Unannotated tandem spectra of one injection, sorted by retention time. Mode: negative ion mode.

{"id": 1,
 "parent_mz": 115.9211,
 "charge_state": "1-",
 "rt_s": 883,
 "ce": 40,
 "masses": [99.9261,100.9262,115.9210],
 "heights": [385,11,1000]}

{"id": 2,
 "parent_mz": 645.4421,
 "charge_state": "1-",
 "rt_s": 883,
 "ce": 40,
 "masses": [147.9142,318.0508,365.2001,440.7150,459.2905,477.1234,558.1132],
 "heights": [232,224,1000,253,256,240,267]}

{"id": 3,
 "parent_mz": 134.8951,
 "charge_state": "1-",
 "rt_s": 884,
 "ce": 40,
 "masses": [99.9263,117.9192,120.9771,129.9123,134.8950],
 "heights": [56,10,29,8,1000]}

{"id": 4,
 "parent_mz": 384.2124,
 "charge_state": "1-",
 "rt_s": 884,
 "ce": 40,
 "masses": [59.0140,60.0174,61.0183,61.9499,101.1377,170.8280,302.2941,316.0173,324.1942],
 "heights": [1000,113,74,31,41,42,144,43,88]}

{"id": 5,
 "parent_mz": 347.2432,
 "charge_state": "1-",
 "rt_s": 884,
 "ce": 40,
 "masses": [52.9252,59.0140,67.9607,80.9656,93.9097,302.2820],
 "heights": [184,924,198,499,202,1000]}

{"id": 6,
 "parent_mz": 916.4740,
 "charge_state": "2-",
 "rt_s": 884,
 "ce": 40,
 "masses": [126.0558,129.9092,142.0505,154.0507,155.7992,290.0901,302.2771,302.3160,424.0479,646.9353,916.4714,996.9540,1121.7341,1542.8557,1543.8483],
 "heights": [47,29,46,54,37,264,108,67,34,34,1000,38,42,162,107]}

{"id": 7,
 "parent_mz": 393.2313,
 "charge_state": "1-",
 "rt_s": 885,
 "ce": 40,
 "masses": [105.1121,148.0134,149.0094,167.0194,287.1510,302.2990,303.1824,319.1775,344.2965,347.3192,361.2062,379.2164,393.2336],
 "heights": [40,62,1000,212,61,76,279,51,45,40,343,802,684]}

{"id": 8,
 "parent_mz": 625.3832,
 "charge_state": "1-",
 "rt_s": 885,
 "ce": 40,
 "masses": [208.9788,210.9554,212.9355,220.9756,263.9958,303.2333,363.1497,365.1286,381.1602,381.2181,609.3483,625.3826],
 "heights": [10,57,22,14,14,58,303,77,1000,25,23,182]}

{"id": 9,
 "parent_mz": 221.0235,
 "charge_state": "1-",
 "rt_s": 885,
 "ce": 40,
 "masses": [77.0818,89.0024,102.8838,129.9096,177.0172,184.8376,190.0647,221.0238],
 "heights": [29,125,29,36,34,27,28,1000]}

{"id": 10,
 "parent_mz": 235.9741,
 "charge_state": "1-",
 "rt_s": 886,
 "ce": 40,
 "masses": [59.0140,60.0174,191.9846,208.9509,235.9743],
 "heights": [1000,25,84,35,38]}

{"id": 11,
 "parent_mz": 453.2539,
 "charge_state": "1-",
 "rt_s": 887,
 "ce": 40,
 "masses": [53.9948,59.0141,78.9591,94.0331,129.9159,174.9780,215.7478,238.2860,255.2339,256.2379,302.2810,380.1819,393.2315],
 "heights": [53,1000,77,66,57,86,58,64,90,141,92,66,156]}

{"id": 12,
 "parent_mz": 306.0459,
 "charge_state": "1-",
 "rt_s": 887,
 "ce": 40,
 "masses": [131.0148,172.9313,174.0241,175.0208,288.0363,302.2772,302.3151,306.0457],
 "heights": [278,229,1000,730,802,382,331,245]}

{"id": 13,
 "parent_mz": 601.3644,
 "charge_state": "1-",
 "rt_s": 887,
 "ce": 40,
 "masses": [53.9104,77.9091,79.9576,96.9605,102.0230,122.9770,357.2274,371.9030,601.3636],
 "heights": [80,71,112,544,68,85,94,80,1000]}

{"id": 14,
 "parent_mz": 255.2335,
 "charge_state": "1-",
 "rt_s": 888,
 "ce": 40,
 "masses": [63.8076,255.2335],
 "heights": [10,1000]}

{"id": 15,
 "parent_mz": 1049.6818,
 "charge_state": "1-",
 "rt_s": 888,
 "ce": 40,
 "masses": [78.9592,147.8499,168.0442,224.0697,225.0240,255.2339,256.2378,272.7456,302.3016,480.3104,480.3723,480.3910,554.3455],
 "heights": [123,23,36,69,21,832,28,25,42,1000,19,30,53]}

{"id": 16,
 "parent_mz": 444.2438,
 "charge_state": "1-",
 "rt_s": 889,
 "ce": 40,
 "masses": [63.0339,83.0263,84.9283,235.0482,302.2752,302.3085,444.2442],
 "heights": [44,40,40,43,51,96,1000]}

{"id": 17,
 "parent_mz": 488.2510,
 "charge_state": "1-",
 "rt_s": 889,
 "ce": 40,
 "masses": [129.9009,130.0179,131.0139,285.9245,302.2724,302.3054,356.2300,357.2260,444.2441,445.2371,488.2518],
 "heights": [124,456,486,123,163,185,214,233,305,133,1000]}

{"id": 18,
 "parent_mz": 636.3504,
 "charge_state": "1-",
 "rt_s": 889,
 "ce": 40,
 "masses": [59.0140,83.9132,141.0175,178.8901,302.2786,362.2950],
 "heights": [1000,61,805,71,114,66]}

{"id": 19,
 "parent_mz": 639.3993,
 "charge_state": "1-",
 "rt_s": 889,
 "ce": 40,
 "masses": [78.9592,214.2565,363.1498,379.1464,395.1758,563.4154,579.2035,639.3992],
 "heights": [144,53,263,89,1000,56,60,338]}

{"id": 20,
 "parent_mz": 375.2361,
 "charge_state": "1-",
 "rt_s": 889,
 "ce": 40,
 "masses": [101.1359,115.1067,130.0176,131.0142,177.0676,302.1525,302.2866],
 "heights": [59,70,180,1000,68,82,182]}

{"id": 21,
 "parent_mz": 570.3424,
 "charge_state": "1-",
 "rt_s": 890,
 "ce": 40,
 "masses": [78.9592,105.1128,152.9961,255.2342,302.3053,409.2349,435.2556],
 "heights": [1000,133,728,357,254,480,187]}

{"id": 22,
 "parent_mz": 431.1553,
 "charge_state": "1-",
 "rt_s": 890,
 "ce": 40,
 "masses": [59.0140,78.9594,116.9290,142.9252,152.9963,160.9357,175.0266,186.0420,255.2337,302.3044,343.1408,387.1481],
 "heights": [412,498,1000,840,582,863,79,84,704,227,231,230]}

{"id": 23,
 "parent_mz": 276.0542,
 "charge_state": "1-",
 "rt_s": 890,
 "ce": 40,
 "masses": [130.0177,131.0141,142.8377,144.0344,145.0301,232.0467,276.0557],
 "heights": [963,1000,209,247,417,398,512]}

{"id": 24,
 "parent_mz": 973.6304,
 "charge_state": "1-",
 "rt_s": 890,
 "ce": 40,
 "masses": [78.9592,236.1459,281.2491,292.2252,302.2851,338.9324,389.4224,478.2928,632.5053,802.2667,890.8356],
 "heights": [174,149,1000,107,202,108,101,964,111,102,126]}

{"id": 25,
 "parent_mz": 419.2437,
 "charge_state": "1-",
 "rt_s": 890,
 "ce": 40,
 "masses": [68.0878,78.9595,175.0211,302.2717,302.3059,333.8643],
 "heights": [431,621,827,657,1000,581]}

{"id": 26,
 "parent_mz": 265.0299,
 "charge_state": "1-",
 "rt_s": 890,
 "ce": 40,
 "masses": [96.9603,131.0142,133.0096,221.0245,247.0220,265.0305],
 "heights": [153,187,1000,204,117,282]}

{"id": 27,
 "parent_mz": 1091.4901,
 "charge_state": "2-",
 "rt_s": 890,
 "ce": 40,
 "masses": [204.8383,209.1636,221.0193,290.0887,302.2899,350.0705,504.2672,865.4413,1091.5044,1831.0343],
 "heights": [117,112,110,524,556,135,132,133,1000,141]}

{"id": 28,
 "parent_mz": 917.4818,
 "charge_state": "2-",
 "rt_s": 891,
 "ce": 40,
 "masses": [138.8952,142.0510,149.5974,154.0504,203.6617,234.6666,290.0886,441.2593,917.4802,957.4337,1364.9135,1544.8375,1545.8574,1568.6587,1819.6528],
 "heights": [38,44,37,55,39,37,219,41,1000,45,40,142,107,43,46]}

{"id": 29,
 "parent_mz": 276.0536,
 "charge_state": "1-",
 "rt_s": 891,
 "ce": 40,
 "masses": [130.0177,130.0841,131.0140,144.0329,145.0296,199.8517,232.0484],
 "heights": [911,249,1000,331,469,307,372]}

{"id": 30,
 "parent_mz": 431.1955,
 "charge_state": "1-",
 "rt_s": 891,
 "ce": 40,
 "masses": [54.8998,59.0140,78.9592,89.9258,115.9209,116.9290,142.9251,152.9962,160.9356,255.2339,266.1099,302.2811,343.1388,360.1834,387.1489,404.1723,431.1983],
 "heights": [42,708,52,74,61,277,235,79,245,1000,47,51,69,66,93,79,831]}

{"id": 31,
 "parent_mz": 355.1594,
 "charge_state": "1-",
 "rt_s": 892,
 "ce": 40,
 "masses": [77.0221,84.1057,87.9095,99.9261,115.9209,116.9288,290.3288,355.1591],
 "heights": [108,47,46,502,255,926,50,1000]}

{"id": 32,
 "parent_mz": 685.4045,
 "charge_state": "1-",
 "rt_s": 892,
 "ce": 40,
 "masses": [78.9591,108.9900,302.2875,363.1497,365.1265,381.1597,423.1145,441.1212,625.3826],
 "heights": [77,55,142,449,110,1000,97,89,602]}

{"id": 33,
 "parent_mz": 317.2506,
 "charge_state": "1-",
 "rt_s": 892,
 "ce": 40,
 "masses": [111.0418,116.9288,248.9475,302.2976,317.2490],
 "heights": [177,620,187,255,1000]}

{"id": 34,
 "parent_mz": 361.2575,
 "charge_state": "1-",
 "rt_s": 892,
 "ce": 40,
 "masses": [80.9660,104.0209,105.0175,136.0838,255.2341,256.2375,302.2793],
 "heights": [45,70,1000,44,442,52,78]}

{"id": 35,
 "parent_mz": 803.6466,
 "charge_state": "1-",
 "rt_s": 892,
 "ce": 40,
 "masses": [255.2010,255.2338,255.3061,303.1810,513.1078,518.1365,547.4056],
 "heights": [15,1000,12,18,10,10,36]}

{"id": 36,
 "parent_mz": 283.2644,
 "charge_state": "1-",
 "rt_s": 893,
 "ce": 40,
 "masses": [70.8160,283.2651],
 "heights": [11,1000]}

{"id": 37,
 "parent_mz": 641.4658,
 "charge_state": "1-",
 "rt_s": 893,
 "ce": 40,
 "masses": [305.2490,365.1494,397.1740,492.9254],
 "heights": [1000,71,142,41]}

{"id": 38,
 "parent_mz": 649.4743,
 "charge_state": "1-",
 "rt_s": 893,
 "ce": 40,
 "masses": [104.8369,114.1676,255.2337,307.1893],
 "heights": [24,24,1000,28]}

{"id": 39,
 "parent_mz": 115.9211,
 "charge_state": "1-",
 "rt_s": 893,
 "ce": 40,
 "masses": [99.9261,100.9264,115.9210],
 "heights": [383,11,1000]}

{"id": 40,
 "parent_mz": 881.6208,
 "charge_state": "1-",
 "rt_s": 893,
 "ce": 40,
 "masses": [129.9018,129.9718,210.9564,255.2330,302.2998,334.0872,363.1501,365.1280,381.1034,381.1600,488.0946,609.3371,625.3826,837.4635],
 "heights": [42,44,54,68,122,38,359,147,50,1000,42,46,792,48]}

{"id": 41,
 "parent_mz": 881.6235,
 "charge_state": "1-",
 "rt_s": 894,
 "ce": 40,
 "masses": [88.9637,198.1273,210.9559,212.9353,255.2342,363.1496,365.1280,381.1602,489.4995,625.3816],
 "heights": [35,36,79,41,91,403,99,1000,35,886]}

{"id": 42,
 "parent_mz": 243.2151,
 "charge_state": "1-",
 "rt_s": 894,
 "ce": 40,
 "masses": [89.0429,105.0702,141.9291,142.9251,144.1643,227.1841,243.2155],
 "heights": [27,18,58,161,20,111,1000]}

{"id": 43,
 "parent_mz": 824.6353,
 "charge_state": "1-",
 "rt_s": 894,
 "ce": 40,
 "masses": [119.0774,255.2341,256.2381,302.2870,765.3577,791.3013,824.6352],
 "heights": [65,802,110,224,63,60,1000]}

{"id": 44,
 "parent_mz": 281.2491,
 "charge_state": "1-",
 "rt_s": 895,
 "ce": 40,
 "masses": [281.1715,281.2491,281.3069,281.3214],
 "heights": [11,1000,7,5]}

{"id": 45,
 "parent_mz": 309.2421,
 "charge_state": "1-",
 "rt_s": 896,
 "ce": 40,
 "masses": [67.9006,107.1341,177.0155,255.2337,255.2650,295.2263,302.2827,309.2425],
 "heights": [16,17,20,1000,38,119,52,147]}

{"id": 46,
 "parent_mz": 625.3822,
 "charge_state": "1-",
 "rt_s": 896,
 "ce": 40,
 "masses": [207.9679,210.9561,212.9367,230.9096,255.2325,347.1190,363.1495,365.1295,381.1600,381.2182,430.5235,607.3648,609.3494,625.3820],
 "heights": [10,75,17,12,12,16,335,80,1000,20,10,12,16,203]}

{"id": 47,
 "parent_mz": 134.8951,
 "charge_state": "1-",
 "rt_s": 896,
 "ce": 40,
 "masses": [73.0679,99.9261,120.9772,134.8950],
 "heights": [8,56,11,1000]}

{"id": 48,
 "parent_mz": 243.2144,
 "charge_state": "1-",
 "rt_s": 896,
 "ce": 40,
 "masses": [140.1011,140.9312,141.9288,142.9251,227.1848,239.1945,243.2154],
 "heights": [15,16,67,155,105,18,1000]}

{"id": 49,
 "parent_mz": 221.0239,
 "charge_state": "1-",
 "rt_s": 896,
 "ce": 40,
 "masses": [66.0653,89.0023,131.9372,204.8349,221.0237],
 "heights": [27,116,24,26,1000]}

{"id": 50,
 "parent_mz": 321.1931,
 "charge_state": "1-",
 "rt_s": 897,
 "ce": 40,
 "masses": [63.9251,73.0676,76.9703,94.9808,96.9600,101.1313,134.9949,136.9742,142.9268,149.0104,150.9895,152.9686,287.1509,303.1825,305.1618,321.1928],
 "heights": [21,20,468,84,19,22,45,25,24,26,81,37,74,415,57,1000]}

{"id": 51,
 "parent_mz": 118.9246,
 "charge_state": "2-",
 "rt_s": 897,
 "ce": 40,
 "masses": [51.3239,56.8528,78.9411,99.9261,101.9243,103.7064,118.9246,126.8376,142.3480],
 "heights": [10,10,9,10,30,8,1000,10,12]}

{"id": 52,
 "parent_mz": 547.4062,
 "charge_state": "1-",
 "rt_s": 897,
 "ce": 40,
 "masses": [89.0900,134.9945,149.0100,172.9474,287.1519,292.9102,302.2851,303.1819,321.1933,349.3411,531.3716,547.4055],
 "heights": [15,43,20,16,68,18,33,684,52,17,34,1000]}

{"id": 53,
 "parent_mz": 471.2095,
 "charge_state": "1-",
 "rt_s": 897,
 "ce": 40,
 "masses": [81.0302,98.9510,130.1380,159.8160,169.8768,208.9770,210.9565,212.9357,226.9872,320.8788,363.1487,365.1270,381.1599,455.1789,471.2069],
 "heights": [49,51,57,53,51,647,334,120,1000,61,169,70,904,114,222]}

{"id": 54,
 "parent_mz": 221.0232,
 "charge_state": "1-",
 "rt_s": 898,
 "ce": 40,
 "masses": [72.6253,89.0026,98.7400,114.6729,162.2787,221.0238],
 "heights": [32,133,32,36,27,1000]}

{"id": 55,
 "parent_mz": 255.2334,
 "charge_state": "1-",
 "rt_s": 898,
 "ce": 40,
 "masses": [255.1703,255.2337,255.3147],
 "heights": [12,1000,9]}

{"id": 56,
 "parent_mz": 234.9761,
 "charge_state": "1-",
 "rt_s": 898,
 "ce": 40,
 "masses": [59.0140,148.9394,190.9876,191.9855,207.9534,234.9776],
 "heights": [1000,40,23,17,52,29]}

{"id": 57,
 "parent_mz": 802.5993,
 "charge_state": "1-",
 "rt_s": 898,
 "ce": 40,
 "masses": [78.9593,152.9970,168.0435,224.0700,281.2494,281.2871,302.2966,359.7329,506.3258,506.3999,728.5516],
 "heights": [80,13,16,31,1000,13,23,10,552,10,11]}

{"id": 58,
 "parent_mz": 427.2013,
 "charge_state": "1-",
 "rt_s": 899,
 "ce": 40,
 "masses": [149.1197,168.9635,182.9788,302.2856,363.1499,389.7775,395.1753,411.1693,424.0543,427.2002],
 "heights": [50,456,1000,192,72,59,205,76,50,265]}

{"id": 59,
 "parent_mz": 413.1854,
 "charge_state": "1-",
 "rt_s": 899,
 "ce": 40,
 "masses": [54.0017,80.1115,103.0716,108.9968,131.0167,152.1818,154.9477,168.9635,186.9744,246.1670,263.8583,281.2498,363.1528,365.1288,381.1628,395.1779,413.1853],
 "heights": [17,19,23,44,45,18,195,1000,78,18,19,55,27,24,43,26,124]}

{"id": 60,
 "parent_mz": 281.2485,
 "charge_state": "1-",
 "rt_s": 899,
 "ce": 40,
 "masses": [281.1587,281.1705,281.2492,281.3088,281.3214],
 "heights": [9,8,1000,7,10]}

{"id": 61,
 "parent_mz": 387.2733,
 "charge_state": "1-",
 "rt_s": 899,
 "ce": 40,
 "masses": [104.0213,105.0176,116.9290,117.0366,129.8961,133.1784,133.9406,281.2495,282.2540,302.2884,305.2472,343.1413,363.7924],
 "heights": [104,1000,201,40,47,44,42,647,72,70,61,59,47]}

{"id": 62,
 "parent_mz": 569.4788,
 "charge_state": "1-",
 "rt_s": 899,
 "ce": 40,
 "masses": [78.9593,152.9963,281.2491,302.3095],
 "heights": [298,388,1000,281]}

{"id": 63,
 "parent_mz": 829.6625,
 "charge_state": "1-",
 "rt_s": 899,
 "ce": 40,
 "masses": [89.9317,281.2494,281.2761,281.2875,281.3260,282.2543,302.2676,302.3036,303.1784,547.4039],
 "heights": [11,1000,13,12,12,18,10,17,14,28]}

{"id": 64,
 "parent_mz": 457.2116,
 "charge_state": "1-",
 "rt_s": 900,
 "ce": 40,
 "masses": [59.0141,89.9260,175.0237,281.2496,302.2779,302.3111,386.1977,398.1978,457.2125],
 "heights": [686,63,93,1000,83,71,41,86,688]}

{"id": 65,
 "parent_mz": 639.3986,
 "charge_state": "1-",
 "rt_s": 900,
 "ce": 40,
 "masses": [58.0637,224.9727,234.8652,252.2550,281.2492,335.2127,363.1498,379.1433,395.1200,395.1754,639.3970],
 "heights": [35,43,42,39,130,48,344,90,81,1000,330]}

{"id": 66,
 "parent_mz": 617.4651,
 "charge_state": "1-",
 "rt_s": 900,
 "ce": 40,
 "masses": [281.1756,281.2493],
 "heights": [13,1000]}

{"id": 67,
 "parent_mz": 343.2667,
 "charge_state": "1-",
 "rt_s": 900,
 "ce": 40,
 "masses": [51.9124,99.9262,111.0878,142.9811,177.9035,302.2870],
 "heights": [221,862,252,204,1000,359]}

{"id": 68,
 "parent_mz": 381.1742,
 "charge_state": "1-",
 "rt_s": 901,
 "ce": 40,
 "masses": [59.0140,77.0220,99.9262,100.9341,115.9211,116.9039,116.9290,116.9493,210.9570,281.2497,302.2729,321.1943,337.1864,351.1654,363.1492,365.1303,369.1761,381.1740],
 "heights": [252,35,583,23,319,12,986,13,18,15,19,28,13,20,89,30,20,1000]}

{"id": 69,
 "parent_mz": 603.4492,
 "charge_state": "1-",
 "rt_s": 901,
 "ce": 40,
 "masses": [64.6321,68.4966,107.7748,281.2495,302.2931],
 "heights": [17,18,20,1000,39]}

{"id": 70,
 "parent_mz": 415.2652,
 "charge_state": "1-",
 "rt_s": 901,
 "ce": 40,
 "masses": [51.0399,101.1381,132.0135,133.0097,168.9633,169.9646,170.9600,195.8238,203.0427,281.2495,282.2520,302.2698,302.3121,359.6522,415.2672],
 "heights": [17,22,134,1000,39,20,40,18,18,853,138,38,61,19,21]}

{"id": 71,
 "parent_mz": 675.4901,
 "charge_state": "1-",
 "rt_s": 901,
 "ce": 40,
 "masses": [101.1373,123.9914,172.9444,255.9563,281.2495,302.2912,367.0194,607.4828,620.6827],
 "heights": [42,27,30,30,1000,101,30,32,28]}

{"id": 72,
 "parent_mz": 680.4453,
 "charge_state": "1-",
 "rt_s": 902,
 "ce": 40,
 "masses": [59.0139,87.0959,106.9426,252.1005,281.2488,282.2512,302.2930,306.7080,680.4453],
 "heights": [160,70,54,65,701,104,200,68,1000]}

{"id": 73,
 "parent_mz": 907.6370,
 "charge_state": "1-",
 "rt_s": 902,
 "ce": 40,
 "masses": [101.1367,210.9569,242.0167,242.7612,281.2497,302.2735,302.3134,320.8881,363.1487,365.1291,381.1602,424.0066,600.5475,609.3519,625.3820,771.9083],
 "heights": [23,70,22,24,86,43,44,24,329,101,1000,24,22,37,809,29]}

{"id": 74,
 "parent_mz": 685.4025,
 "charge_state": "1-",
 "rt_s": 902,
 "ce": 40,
 "masses": [54.0088,73.0716,134.1519,270.9249,302.2740,302.3089,363.1514,365.1301,381.1603,423.1147,441.1293,459.1347,609.3475,625.3830],
 "heights": [49,57,57,73,67,108,372,91,1000,97,123,67,69,576]}

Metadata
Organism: Mus musculus
Instrument: Thermo Q Exactive HF hybrid Orbitrap
Study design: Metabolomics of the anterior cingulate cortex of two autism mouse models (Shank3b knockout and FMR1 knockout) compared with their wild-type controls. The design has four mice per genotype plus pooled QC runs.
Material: anterior cingulate cortex
Genotype: FMR1 knockout
This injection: sample source: Anterior Cingulate Cortex; chromatography: Reversed phase; Thermo Hypersil GOLD aQ (100 x 2.1mm,1.9um); treatment: KO
Dataset: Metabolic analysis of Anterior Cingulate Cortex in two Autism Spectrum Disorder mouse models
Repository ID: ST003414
